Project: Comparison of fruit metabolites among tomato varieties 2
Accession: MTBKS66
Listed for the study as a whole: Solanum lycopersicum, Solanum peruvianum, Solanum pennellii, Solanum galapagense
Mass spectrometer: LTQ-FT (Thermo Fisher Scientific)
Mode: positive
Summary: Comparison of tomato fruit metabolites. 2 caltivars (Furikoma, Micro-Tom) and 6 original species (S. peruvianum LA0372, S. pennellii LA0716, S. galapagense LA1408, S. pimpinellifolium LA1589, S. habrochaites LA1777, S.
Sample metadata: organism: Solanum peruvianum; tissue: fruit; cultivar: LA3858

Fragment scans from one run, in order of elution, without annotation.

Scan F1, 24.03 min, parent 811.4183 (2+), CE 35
666.4637; I=148
680.2515; I=481
680.9904; I=140
722.7861; I=168
736.4291; I=229
737.0455; I=1000
788.4794; I=254
793.6372; I=76
1065.5043; I=51
1066.4283; I=80
1164.5098; I=78
1165.5164; I=199
1166.4795; I=52
1222.5447; I=91

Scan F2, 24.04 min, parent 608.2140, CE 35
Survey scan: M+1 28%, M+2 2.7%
284.1949; I=1000
325.1357; I=21
395.2414; I=130
396.3000; I=29
446.2869; I=40

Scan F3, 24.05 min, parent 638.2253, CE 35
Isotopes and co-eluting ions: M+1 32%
314.1425; I=1000
324.8026; I=21
476.2936; I=74
577.4278; I=21
619.6415; I=22
620.2834; I=20

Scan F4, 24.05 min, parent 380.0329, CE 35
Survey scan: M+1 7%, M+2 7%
311.9395; I=1000

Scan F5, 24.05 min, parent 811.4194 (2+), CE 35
666.1573; I=92
680.2413; I=403
680.9080; I=112
722.8145; I=97
728.1739; I=40
736.9254; I=1000
738.0660; I=40
788.4892; I=170
793.5931; I=51
1066.4844; I=62
1164.4801; I=68
1165.4639; I=125
1166.5101; I=52
1222.6184; I=66

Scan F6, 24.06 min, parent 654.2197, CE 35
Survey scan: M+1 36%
316.1456; I=96
324.9835; I=25
330.1665; I=1000
492.1287; I=84
593.3445; I=63

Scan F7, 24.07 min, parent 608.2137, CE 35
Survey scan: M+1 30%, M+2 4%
284.1599; I=1000
324.9626; I=32
395.2750; I=94
396.3793; I=23
446.0944; I=47

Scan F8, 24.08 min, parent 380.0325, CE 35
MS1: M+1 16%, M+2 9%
311.9532; I=1000

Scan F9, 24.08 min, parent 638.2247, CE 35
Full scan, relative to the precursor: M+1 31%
284.1103; I=28
314.2114; I=1000
356.2984; I=20
476.1899; I=115
577.2699; I=57
620.0840; I=62

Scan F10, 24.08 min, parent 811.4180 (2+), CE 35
666.5430; I=96
680.3537; I=618
722.9832; I=147
736.7849; I=1000
737.4514; I=350
788.3394; I=173
789.0587; I=110
793.1327; I=60
794.0864; I=80
1066.5381; I=109
1164.6581; I=95
1165.5625; I=203
1166.4934; I=63
1222.4988; I=90

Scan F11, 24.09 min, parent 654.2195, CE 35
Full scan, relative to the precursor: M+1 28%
300.1313; I=24
316.1481; I=243
325.0586; I=38
330.2179; I=1000
337.1685; I=33
338.9821; I=23
462.2874; I=55
476.2356; I=37
492.2276; I=197
593.4113; I=49
636.1008; I=20

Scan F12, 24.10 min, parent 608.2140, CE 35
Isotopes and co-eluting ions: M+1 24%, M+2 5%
284.1205; I=1000
324.8993; I=30
395.2619; I=155
396.3342; I=38
446.2354; I=43

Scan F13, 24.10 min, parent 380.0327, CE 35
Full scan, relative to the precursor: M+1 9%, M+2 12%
311.9601; I=1000

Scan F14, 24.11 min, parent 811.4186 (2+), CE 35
666.2794; I=154
680.2480; I=447
681.0068; I=155
722.9476; I=119
727.7843; I=55
736.4260; I=215
737.0468; I=1000
737.9143; I=52
788.5248; I=214
793.6573; I=86
1066.3976; I=77
1164.4871; I=76
1165.4919; I=159
1222.5750; I=70

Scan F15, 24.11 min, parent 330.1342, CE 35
145.1088; I=48
177.0405; I=1000

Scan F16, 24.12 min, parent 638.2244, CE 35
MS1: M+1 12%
284.1382; I=101
314.1465; I=1000
325.0485; I=24
476.1672; I=140
577.4741; I=67
602.2206; I=23
620.1235; I=76

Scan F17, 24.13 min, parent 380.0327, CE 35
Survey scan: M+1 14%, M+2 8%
311.9674; I=1000

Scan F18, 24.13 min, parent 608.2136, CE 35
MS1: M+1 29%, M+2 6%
195.1021; I=31
265.0615; I=22
284.1271; I=927
363.2329; I=61
364.1504; I=21
395.2386; I=1000
396.2744; I=236
397.3551; I=38
446.1670; I=56
448.2965; I=171
575.3740; I=21
577.2835; I=33
590.3068; I=21
591.2777; I=21

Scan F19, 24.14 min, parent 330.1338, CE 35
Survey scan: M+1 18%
145.0575; I=48
177.0661; I=1000

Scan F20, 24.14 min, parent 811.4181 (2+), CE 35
666.2109; I=138
680.2211; I=473
680.9385; I=183
722.7779; I=128
723.4520; I=70
736.7768; I=1000
737.4620; I=353
788.4775; I=237
793.6158; I=126
1066.5212; I=100
1164.6135; I=105
1165.5063; I=180
1166.5781; I=55
1222.5546; I=73

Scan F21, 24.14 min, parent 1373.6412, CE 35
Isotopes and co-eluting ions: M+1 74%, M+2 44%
1056.2266; I=895
1210.7780; I=1000
1355.3979; I=348

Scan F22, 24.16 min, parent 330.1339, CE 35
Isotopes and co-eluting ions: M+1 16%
145.1412; I=48
177.0606; I=1000

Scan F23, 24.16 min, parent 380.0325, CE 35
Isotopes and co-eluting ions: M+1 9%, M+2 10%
311.9365; I=1000

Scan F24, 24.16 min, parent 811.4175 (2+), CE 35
666.2162; I=128
666.9280; I=63
680.2400; I=577
680.9678; I=177
722.8160; I=137
723.4872; I=75
736.7524; I=1000
737.4830; I=403
788.5060; I=273
1066.4976; I=85
1164.5215; I=98
1165.5613; I=206
1166.5459; I=76
1222.5360; I=92

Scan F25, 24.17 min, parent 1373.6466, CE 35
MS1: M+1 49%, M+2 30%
810.9184; I=1000

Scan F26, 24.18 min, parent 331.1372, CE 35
145.0972; I=48
146.0729; I=49
177.0869; I=839
178.0950; I=1000

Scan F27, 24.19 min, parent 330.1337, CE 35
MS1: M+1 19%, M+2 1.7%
145.0840; I=48
177.0968; I=1000

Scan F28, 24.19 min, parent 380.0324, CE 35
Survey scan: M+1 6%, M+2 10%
311.9169; I=1000

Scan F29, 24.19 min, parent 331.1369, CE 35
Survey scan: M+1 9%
145.0807; I=49
146.0107; I=56
177.1070; I=854
178.0845; I=1000

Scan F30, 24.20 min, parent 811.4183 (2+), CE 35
666.3038; I=112
679.8830; I=108
680.4948; I=424
723.0352; I=171
728.1478; I=65
736.3393; I=113
736.9772; I=1000
788.5441; I=227
793.4708; I=79
1066.3823; I=72
1164.5120; I=95
1165.5322; I=178
1166.5907; I=45
1222.4897; I=98

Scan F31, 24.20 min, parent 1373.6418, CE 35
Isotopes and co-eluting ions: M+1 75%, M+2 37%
1203.3285; I=1000

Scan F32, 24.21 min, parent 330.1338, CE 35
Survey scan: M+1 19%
145.0576; I=47
177.0763; I=1000

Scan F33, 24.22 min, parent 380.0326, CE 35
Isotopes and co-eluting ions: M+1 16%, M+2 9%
311.9152; I=1000

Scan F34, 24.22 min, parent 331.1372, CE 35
145.0430; I=53
146.0312; I=41
177.1050; I=856
178.0682; I=1000

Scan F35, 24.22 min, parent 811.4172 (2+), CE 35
666.2738; I=135
680.2213; I=442
681.0128; I=148
722.7829; I=115
736.7743; I=1000
737.4962; I=341
788.5236; I=215
793.6967; I=97
1066.5356; I=80
1164.4454; I=87
1165.5190; I=204
1166.6589; I=52
1221.7631; I=54
1222.6001; I=76

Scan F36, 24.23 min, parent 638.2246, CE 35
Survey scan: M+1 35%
284.2787; I=49
300.2115; I=74
314.1827; I=1000
324.8492; I=21
476.2385; I=51

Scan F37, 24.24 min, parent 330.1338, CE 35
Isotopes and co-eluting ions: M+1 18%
145.0805; I=57
177.0435; I=1000

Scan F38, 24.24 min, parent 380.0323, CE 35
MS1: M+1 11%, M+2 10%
311.9301; I=1000

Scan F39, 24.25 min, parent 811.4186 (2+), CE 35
666.2474; I=179
679.9332; I=149
680.5641; I=511
722.8265; I=106
728.0025; I=56
736.4570; I=248
737.1894; I=1000
788.5049; I=200
793.5803; I=116
1066.4421; I=63
1164.5193; I=95
1165.5112; I=151
1166.4644; I=58
1222.6436; I=84

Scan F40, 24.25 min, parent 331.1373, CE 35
145.0662; I=52
146.0891; I=36
177.0778; I=851
178.0477; I=1000

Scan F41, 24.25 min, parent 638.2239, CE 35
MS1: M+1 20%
284.1971; I=25
300.1284; I=63
314.2367; I=1000
330.1564; I=38
476.2286; I=58
577.4689; I=21

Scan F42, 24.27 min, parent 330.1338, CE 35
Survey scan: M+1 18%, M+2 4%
145.0411; I=46
177.0975; I=1000

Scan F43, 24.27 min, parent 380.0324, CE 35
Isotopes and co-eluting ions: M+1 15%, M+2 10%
311.9079; I=1000

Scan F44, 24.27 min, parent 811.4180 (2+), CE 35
666.2542; I=163
680.2448; I=623
680.8975; I=136
722.7794; I=136
723.5328; I=67
736.8045; I=1000
737.6583; I=272
788.5226; I=304
794.0583; I=64
1066.5378; I=94
1164.4612; I=86
1165.4657; I=214
1166.5598; I=75
1222.5774; I=86

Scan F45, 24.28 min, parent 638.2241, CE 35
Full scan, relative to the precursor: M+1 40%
300.1879; I=39
314.1871; I=1000
476.1948; I=46

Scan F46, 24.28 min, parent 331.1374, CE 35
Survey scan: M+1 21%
145.0887; I=57
146.0375; I=48
177.1074; I=850
178.1022; I=1000

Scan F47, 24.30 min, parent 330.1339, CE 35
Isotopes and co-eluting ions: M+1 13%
145.1429; I=45
177.0385; I=1000

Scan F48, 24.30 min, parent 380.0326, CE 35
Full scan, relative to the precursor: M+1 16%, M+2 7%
311.8872; I=1000

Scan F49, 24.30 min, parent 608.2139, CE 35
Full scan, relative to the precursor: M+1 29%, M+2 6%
284.1508; I=1000
307.1675; I=25
325.0508; I=24
395.2743; I=149
396.2809; I=36
446.2379; I=113
448.2755; I=33
470.8870; I=55

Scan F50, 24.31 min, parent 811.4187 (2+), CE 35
666.1326; I=80
679.9077; I=101
680.5297; I=403
722.9338; I=116
728.0311; I=49
736.9280; I=1000
737.9431; I=50
788.4995; I=165
793.7914; I=107
1066.3501; I=79
1164.4480; I=76
1165.4756; I=140
1166.4535; I=43
1222.5623; I=60

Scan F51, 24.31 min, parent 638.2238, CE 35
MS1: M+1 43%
314.1413; I=1000
476.1937; I=42

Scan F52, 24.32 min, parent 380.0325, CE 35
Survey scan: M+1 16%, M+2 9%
311.9738; I=1000

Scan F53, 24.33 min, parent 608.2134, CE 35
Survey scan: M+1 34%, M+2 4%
284.0906; I=1000
395.2359; I=170
396.2675; I=52
446.1795; I=90
448.3022; I=21
471.0381; I=47

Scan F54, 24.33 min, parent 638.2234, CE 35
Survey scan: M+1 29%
314.1467; I=1000
476.1493; I=47

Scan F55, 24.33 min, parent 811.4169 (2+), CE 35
666.2048; I=102
680.2619; I=358
680.9642; I=103
722.8499; I=108
736.9451; I=1000
788.3104; I=118
788.9915; I=46
793.6349; I=106
802.1463; I=47
1066.4845; I=73
1164.4534; I=58
1165.4846; I=159
1166.5068; I=71
1222.5085; I=60

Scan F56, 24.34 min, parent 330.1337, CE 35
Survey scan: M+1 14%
145.1454; I=52
177.0488; I=1000

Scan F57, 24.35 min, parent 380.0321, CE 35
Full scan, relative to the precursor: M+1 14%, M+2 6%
311.9532; I=1000

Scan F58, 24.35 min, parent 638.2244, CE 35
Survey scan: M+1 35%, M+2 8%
314.1456; I=1000
476.1804; I=42

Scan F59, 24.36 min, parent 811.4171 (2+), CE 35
666.4749; I=115
680.2626; I=358
680.9764; I=117
723.1146; I=101
736.9313; I=1000
737.8802; I=49
788.3436; I=114
789.0576; I=73
793.6976; I=54
1066.4385; I=50
1164.4747; I=69
1165.4900; I=155
1166.5242; I=42
1222.5182; I=62

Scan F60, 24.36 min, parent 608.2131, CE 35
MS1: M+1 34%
284.1750; I=1000
325.2031; I=24
363.3597; I=27
395.2214; I=344
396.1893; I=96
397.2697; I=25
446.1589; I=109
448.2064; I=48
470.9066; I=55
